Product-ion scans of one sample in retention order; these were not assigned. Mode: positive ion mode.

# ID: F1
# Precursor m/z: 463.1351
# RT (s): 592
      M/Z Intensity
 225.0432       999
 223.0637       991
 299.0620       786
 207.0320       268
 297.0826       258
 281.0507       233
 355.0697       228
 283.0311       180
 224.0643       172
 226.0434       166
 300.0622       163
 167.0551       111
 371.1013        99
  73.0465        98
 301.0593        94
 149.0443        89
 285.0098        80
 227.0391        79
 266.9996        78
 265.0203        68
 356.0707        66
  91.0570        62
//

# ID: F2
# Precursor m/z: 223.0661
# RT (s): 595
      M/Z Intensity
 207.0313       999
 151.0240       526
 171.0146       521
 169.0343       464
 156.9834       279
 208.0306       279
 137.9640       265
 191.0011       219
 209.0138       216
 109.1016       202
 118.9984       199
 198.9721       199
 196.9753       196
  75.0260       194
 133.0119       174
 165.0528       171
 141.9370       168
  81.0681       165
  91.0557       165
  93.0685       162
 137.0104       145
 155.9750       145
//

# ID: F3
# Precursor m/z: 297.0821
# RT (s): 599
      M/Z Intensity
  95.0849       999
 109.1011       991
 281.0483       788
 245.2230       757
 223.0246       749
  91.0561       710
 248.9873       702
  69.0697       663
  81.0692       640
  67.0536       632
 267.0034       609
 283.0333       593
 227.0241       531
  55.0534       507
 123.1152       507
 149.0206       500
 279.2345       460
 151.1123       429
 207.0319       429
 238.1298       429
  57.0698       421
 225.0376       367
//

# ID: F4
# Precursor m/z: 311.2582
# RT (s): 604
      M/Z Intensity
 311.2559       999
  95.0854       187
  57.0692       182
 137.0934       174
 123.1194       164
 135.1164       154
 209.1172       146
 111.0786       144
 191.1799       124
  73.0643       101
 121.1053        96
 275.2596        96
 268.3032        93
  65.0366        91
  99.0417        91
 153.1259        91
 150.0283        88
 201.8604        88
 169.0985        86
  55.0170        83
  76.0379        83
  99.0779        83
//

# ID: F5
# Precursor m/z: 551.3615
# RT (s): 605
      M/Z Intensity
 551.3548       999
 223.0563        66
 465.2467        65
 299.0602        63
 207.0295        42
 549.3461        40
 225.0421        39
 329.1787        27
 532.3903        26
 225.0646        25
 301.1368        22
 466.8517        22
 214.1149        20
  75.0429        19
 548.8562        19
  87.0420        18
 473.3262        18
 199.0974        18
 133.0853        17
 400.7853        17
 135.1206        17
 306.1069        17
//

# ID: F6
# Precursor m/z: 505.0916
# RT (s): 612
      M/Z Intensity
 418.9951       999
 419.9942       357
 281.0537       325
 400.9839       322
  91.0573       315
 149.0441       306
 299.0621       304
 283.0304       249
  73.0459       231
 420.9993       206
 463.2778       194
 491.0461       185
 489.0494       169
 199.1020       153
 225.1053       144
 300.0593       144
 490.0602       137
 219.0910       133
 190.0962       126
 299.2599       126
 446.0845       126
 430.0910       121
//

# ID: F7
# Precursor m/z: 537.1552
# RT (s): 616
      M/Z Intensity
 371.1006       999
 355.0692       994
 223.0633       753
 299.0617       617
 225.0430       528
 285.0098       449
 372.1009       315
 356.0697       297
  73.0466       250
 266.9989       183
 373.0977       180
 281.0509       180
  91.0572       173
 207.0317       146
 224.0639       144
 357.0674       130
 300.0637       101
 286.0114        94
 297.0823        93
 226.0428        91
 167.0544        73
 227.0396        62
//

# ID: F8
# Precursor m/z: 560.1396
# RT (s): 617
      M/Z Intensity
 560.1318       999
 373.1008        40
 375.1010        40
 374.0972        28
 227.0408        22
 302.0595        20
 301.0610        18
 225.0630        18
 303.0614        15
 224.0626        13
 359.0656        13
 226.0635        13
  73.0454        12
 167.0534        11
 372.1012        11
 376.0931        10
 223.0626        10
 449.1103         9
 226.0405         9
 299.0805         9
 360.0663         9
  91.0557         8
//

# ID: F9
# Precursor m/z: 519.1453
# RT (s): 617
      M/Z Intensity
 299.0616       999
 167.0553       479
 415.0351       377
 149.0441       345
 300.0638       321
 281.0505       216
 301.0600       180
 225.0411       179
 344.9765       175
  73.0462       168
 359.0271       164
 147.0633       153
 223.0630       123
  91.0571       119
 503.1096       119
 416.0341       114
 283.0324       113
 282.0523       105
 417.0340        99
 341.0187        99
 265.0172        90
 505.1025        79
//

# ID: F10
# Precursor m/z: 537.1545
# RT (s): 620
      M/Z Intensity
 371.1013       999
 355.0699       839
 223.0634       709
 225.0427       535
 299.0619       531
 285.0100       445
  73.0465       283
 372.1016       268
 356.0699       239
  91.0569       206
 266.9990       157
 281.0513       154
 373.0967       152
 357.0673       148
 224.0641       124
 300.0619       123
 207.0321        98
 297.0818        95
 286.0099        94
 226.0428        82
 167.0550        81
 301.0601        69
//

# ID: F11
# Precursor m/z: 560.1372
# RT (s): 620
      M/Z Intensity
 560.1317       999
 373.0974        34
 375.0975        31
 374.1004        22
 301.0606        18
 227.0406        18
 225.0588        17
 358.0709        12
 376.0979        12
 223.0648        12
 357.0670        10
 226.0632        10
 224.0661        10
 299.0642        10
 300.0759        10
//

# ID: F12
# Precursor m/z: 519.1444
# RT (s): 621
      M/Z Intensity
 299.0613       999
 167.0550       432
 149.0449       313
 415.0334       305
 281.0507       273
 300.0619       211
 301.0619       195
 503.1072       160
  91.0562       139
 225.0420       128
 283.0312       125
 147.0658       124
 344.9760       121
  73.0455       115
 168.0544       102
 417.0341       101
 239.0957        92
 416.0363        90
 359.0282        78
 223.0629        67
 282.0531        52
 418.0317        49
//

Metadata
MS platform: Xevo G2 Q-Tof
This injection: run type: medium control
Study: Stachybotrys at
Tags: spirolactans
